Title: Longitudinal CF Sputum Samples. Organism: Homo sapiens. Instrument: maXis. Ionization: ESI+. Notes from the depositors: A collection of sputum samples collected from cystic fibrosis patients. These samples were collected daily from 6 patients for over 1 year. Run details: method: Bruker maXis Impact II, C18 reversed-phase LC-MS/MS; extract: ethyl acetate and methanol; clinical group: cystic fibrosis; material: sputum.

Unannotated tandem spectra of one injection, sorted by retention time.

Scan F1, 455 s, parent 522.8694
106.0521,8.8 115.0754,4.3 140.0714,4.6 173.0199,7.3 184.0755,13.7 185.0806,5.8 208.1148,4.2 327.2024,4.4 341.3028,100.0 354.3005,5.4 389.2568,8.1 421.2667,10.4

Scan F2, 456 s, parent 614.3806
96.0479,9.6 126.0565,9.9 138.0563,100.0 139.0595,4.9 144.0705,6.7 168.0675,62.9 169.0685,4.7 186.0743,30.5 204.0870,58.4 205.0888,10.9 264.2664,85.1 265.2696,12.0 282.2783,8.7 366.1381,32.1 491.4927,6.7 502.5002,18.2 503.4990,10.7 504.5137,6.1 505.5183,7.2 520.5077,68.0 521.5189,17.6

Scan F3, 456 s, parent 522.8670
104.1105,4.0 117.0962,6.1 129.1091,4.1 155.0125,12.2 158.1239,4.0 173.0190,6.2 173.0442,7.0 175.1324,14.9 184.0738,22.9 233.1711,9.1 291.2258,4.2 313.1920,5.3 339.2922,9.5 341.3048,100.0 350.2720,4.4 354.2980,12.5 421.2680,10.4 447.2964,7.8 520.3631,4.7 521.2814,5.8

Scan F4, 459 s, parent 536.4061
104.1096,99.8 105.1141,5.5 110.1125,4.1 125.0076,10.9 155.0127,4.6 184.0740,100.0 185.0759,23.7 393.3327,5.2 536.4046,84.1

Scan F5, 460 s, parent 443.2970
97.0521,6.5 112.0510,4.3 161.1194,6.1 165.0897,32.8 165.1514,4.4 166.0928,4.7 171.0327,3.9 172.9622,6.1 181.1205,18.0 182.1225,4.2 189.1314,4.0 221.0544,4.5 252.9101,4.7 253.1112,7.1 263.0607,3.5 278.2806,4.2 297.2215,6.0 313.1640,7.0 325.2310,5.1 325.2544,4.5 336.1734,4.3 337.2003,4.0 370.3242,3.7 383.2920,4.4 385.2930,18.9 386.2868,4.2 424.3640,4.1 443.2928,100.0

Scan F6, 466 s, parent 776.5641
164.0063,4.3 184.0734,100.0 185.0785,13.5 385.2715,12.0 386.2764,4.4 392.2894,4.5 633.3574,5.8 633.8602,5.5 773.5772,4.3 773.6337,4.8 774.6416,4.2

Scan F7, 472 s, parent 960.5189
120.0824,21.0 121.0839,8.9 237.1207,100.0 238.1244,15.6 366.1351,21.1 375.1396,9.0 555.2576,9.3 683.3195,10.9 704.2787,12.7 782.3773,10.2 783.4041,9.8 791.9418,15.0 793.4417,11.6 816.4092,8.8 833.4397,10.1 879.4303,9.4 881.4803,12.7 882.1854,8.8 890.9821,16.6 929.5020,8.9 930.1726,8.8 930.4912,12.8 930.8293,9.9 931.1718,9.1 956.0096,12.5 956.0507,17.7 957.0415,20.0 958.4656,10.0

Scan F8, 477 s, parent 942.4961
110.0605,7.8 126.0593,10.9 168.0672,14.9 204.0863,31.3 205.0849,9.6 274.0926,17.7 292.1047,26.8 293.1475,10.5 294.1028,6.6 366.1356,100.0 367.1388,12.9 436.1433,8.2 504.2910,8.5 520.5063,39.5 521.5305,9.9 528.1855,7.0 538.5237,8.2 569.2094,9.0 573.3619,6.2 576.3513,6.2 606.5391,6.4 612.3002,9.8 657.2339,53.6 658.2444,23.1 668.5012,6.4 682.5567,7.4 844.6313,6.6 940.4757,6.5

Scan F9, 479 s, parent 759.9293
168.0666,4.2 184.0740,100.0 185.0779,5.5 186.0769,4.0 204.0889,15.7 274.0908,22.1 292.1014,9.3 366.1402,19.9 520.5061,12.6 657.2314,4.4

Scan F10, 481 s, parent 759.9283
138.0569,4.2 168.0662,6.3 184.0739,100.0 185.0768,5.6 186.0779,5.0 204.0867,14.7 264.2664,7.0 274.0914,24.2 366.1392,14.7 520.5032,14.0 521.5083,6.7 577.5155,5.0

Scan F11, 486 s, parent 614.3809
126.0574,14.1 138.0563,100.0 139.0615,9.4 144.0672,14.3 168.0664,43.4 168.1255,5.9 169.0723,8.2 186.0767,21.3 204.0843,30.9 237.1882,4.3 242.1689,6.1 252.2349,4.3 252.2722,5.5 264.2668,82.0 265.2708,12.1 265.3341,5.6 282.2771,14.3 311.1916,4.8 320.2007,4.9 340.0500,4.8 366.1358,22.4 367.1500,6.4 368.1572,7.0 502.5061,12.0 503.4995,6.1 504.5071,8.8 520.5063,58.7 521.5114,18.9

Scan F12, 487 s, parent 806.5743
146.9833,10.8 184.0744,100.0 185.0759,8.3 605.5476,5.3 621.4821,4.3 625.5178,7.7 749.5052,4.1 751.5342,4.0 804.5405,4.9 806.5782,11.5

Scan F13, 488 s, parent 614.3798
121.1159,7.3 126.0575,45.8 127.0338,8.1 138.0574,89.0 139.0583,9.7 144.0645,17.9 145.0522,7.1 168.0657,59.5 169.0693,8.2 186.0795,25.8 204.0867,100.0 252.2677,15.6 264.2676,90.1 265.2751,33.4 281.0898,6.5 282.2784,10.7 325.1600,9.2 341.1516,11.0 366.1385,34.7 490.4919,12.6 491.4898,7.5 502.5112,16.4 503.4958,9.4 504.5042,7.1 520.5107,63.8 521.5109,20.4 524.8472,7.3 550.2521,6.8

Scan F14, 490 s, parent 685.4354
184.0735,100.0 685.4327,46.3

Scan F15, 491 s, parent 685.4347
138.0579,5.4 184.0738,100.0 264.2683,6.9 685.4338,31.0

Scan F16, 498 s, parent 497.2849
98.9883,2.4 155.0124,2.8 184.0741,1.4 187.1482,1.2 251.1631,1.1 265.1513,1.2 322.3448,27.9 323.3491,4.5 324.3503,1.9 340.3572,5.5 341.3529,1.3 420.3204,1.5 421.3337,2.1 476.3399,1.5 495.2790,1.2 495.3586,1.8 497.2856,100.0

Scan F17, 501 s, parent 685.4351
123.0832,4.2 124.9965,4.2 125.0223,7.2 184.0735,100.0 184.1260,5.4 209.0936,4.0 250.1475,4.1 264.2647,7.0 324.1470,6.8 475.1714,4.7 499.3035,5.6 552.3297,4.2 608.3915,4.1 665.4574,6.2 685.4341,82.5

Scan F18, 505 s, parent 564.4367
104.1117,86.9 123.0833,9.3 125.0034,14.1 167.1077,5.8 184.0748,100.0 203.0477,4.7 220.0381,4.4 223.1400,5.6 240.1040,7.7 281.0820,4.0 282.2795,4.1 299.2361,4.0 337.1920,7.3 339.2116,7.4 434.3067,4.6 467.2298,4.6 495.2338,4.7 502.3166,5.3 503.2354,4.1 503.2910,7.6 505.3162,4.4 547.4417,5.8 562.3718,7.0 562.4308,7.5 564.4327,68.0

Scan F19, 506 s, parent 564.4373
86.1028,5.5 104.1104,91.0 105.1123,7.6 125.0021,21.9 184.0737,100.0 562.4225,9.1 564.4348,78.9

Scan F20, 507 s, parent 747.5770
184.0743,100.0 185.0765,9.7 605.5488,32.7 606.5515,13.3

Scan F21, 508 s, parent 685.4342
86.1010,2.8 113.0994,3.1 168.0729,3.2 170.1135,3.1 184.0729,46.0 184.1211,2.5 197.1165,3.2 219.1503,3.4 241.1476,2.8 251.1200,3.9 267.1222,3.6 280.1624,2.4 317.2068,2.4 337.1076,2.6 337.2632,2.6 399.1866,3.2 409.2167,2.6 440.2007,2.9 468.2252,2.9 496.2610,3.9 503.3804,3.4 547.4562,2.9 549.5090,3.8 551.3302,3.9 608.3878,5.3 682.4225,3.8 683.7559,4.0 685.4347,100.0

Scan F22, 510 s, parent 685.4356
110.0831,2.3 135.1257,1.9 138.0565,2.3 175.0426,2.2 184.0755,21.4 187.0932,1.8 212.1098,1.8 260.1678,1.8 295.1114,2.6 296.2942,2.0 299.1194,2.3 321.2338,1.9 329.1588,2.2 337.2806,1.8 342.2646,1.9 356.1821,2.9 420.3369,2.4 429.2535,2.6 496.2567,1.9 552.3351,1.9 553.3330,4.0 564.4324,1.9 609.4125,4.1 625.4551,2.4 665.4710,1.8 682.3829,2.3 682.4178,2.0 685.4356,100.0

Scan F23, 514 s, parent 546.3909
95.0909,5.0 97.1034,6.2 107.0845,8.3 113.0622,4.8 119.0880,59.1 123.1220,5.7 133.0755,10.7 155.0135,8.2 166.0878,5.3 184.0759,7.7 185.0864,5.7 197.1569,5.1 263.1246,16.7 266.2759,5.5 275.2344,5.5 289.2436,4.7 331.3350,5.9 337.1276,5.5 357.3510,4.8 374.3784,100.0 375.3840,15.6 392.3894,44.8 393.3896,21.3 472.3521,14.3 473.3619,5.0 528.3904,15.4 529.3771,7.9 546.3961,19.2

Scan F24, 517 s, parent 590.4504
86.1017,7.7 104.1098,100.0 105.1121,5.2 121.1051,5.2 125.0010,13.3 125.0471,4.1 181.0240,9.6 184.0731,56.7 185.0737,8.3 195.1359,4.3 199.1345,4.1 240.0983,6.6 265.1797,4.7 305.1671,4.2 343.1351,4.2 530.3439,4.0 531.3626,4.9 588.4401,17.7 590.4503,99.7

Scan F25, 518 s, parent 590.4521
86.1021,6.4 87.1043,4.5 98.9886,4.2 104.1109,100.0 125.0023,18.3 181.0271,7.2 184.0730,85.3 185.0820,6.4 223.0951,5.0 240.0997,8.7 530.3383,5.8 588.4386,13.0 590.4512,60.7

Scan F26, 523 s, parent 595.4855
99.0510,9.7 104.1104,100.0 105.1119,8.8 125.0017,22.1 131.0701,7.8 134.1013,8.5 141.1357,7.8 153.0600,6.8 166.0632,5.9 173.1000,5.6 175.1125,8.1 184.0771,74.2 200.1530,14.1 212.1657,7.6 220.0638,6.7 233.1341,5.7 246.1433,6.0 262.1441,5.9 263.1229,12.7 332.2635,8.1 359.3479,7.2 364.3116,8.2 384.2571,7.2 396.1636,7.6 421.7630,6.1 534.3441,6.2 592.4623,16.4 595.4872,13.6

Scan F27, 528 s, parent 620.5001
104.1090,100.0 139.0795,15.7 145.0550,8.8 170.0242,9.6 184.0744,74.0 186.0812,16.6 239.0976,15.4 257.1150,11.4 295.1408,11.1 311.1831,9.7 352.0148,8.9 415.0326,18.2 437.9867,18.3 451.2632,9.9 456.9766,9.6 481.4416,11.9 538.0032,12.8 540.0027,32.3 559.3830,11.1 578.4919,10.6 605.4234,15.6 618.3712,11.7 620.4986,65.2

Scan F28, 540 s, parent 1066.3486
184.0771,58.1 273.2197,8.7 451.2633,6.4 666.4922,6.2 703.5795,100.0 704.5732,25.7 705.5731,13.5 706.5778,8.0 725.5508,64.4 726.5624,12.0 764.5545,5.9 766.6104,6.3 770.5644,6.3 780.5606,7.4 807.5376,9.4 811.5781,8.7 835.6154,5.4 1004.0660,7.2

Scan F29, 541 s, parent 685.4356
86.1018,3.6 137.0596,3.3 146.9843,5.7 184.0732,17.1 249.1642,2.8 251.1288,3.2 277.1650,3.7 315.1948,2.8 323.1483,5.3 327.1332,2.6 331.1707,3.4 338.1763,3.8 339.1835,3.2 341.0223,2.6 371.7592,2.4 418.2711,2.5 440.2120,2.4 495.4609,2.6 496.2572,8.1 553.3347,5.9 566.3691,2.9 607.4240,5.9 609.3962,5.9 625.4252,2.6 627.4304,8.5 629.4995,2.4 666.4771,2.5 685.4362,100.0

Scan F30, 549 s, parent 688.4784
117.0980,4.0 175.1311,4.9 184.0745,100.0 185.0801,5.5 482.3733,4.8 685.4486,14.7 686.4375,5.9 686.5159,6.5
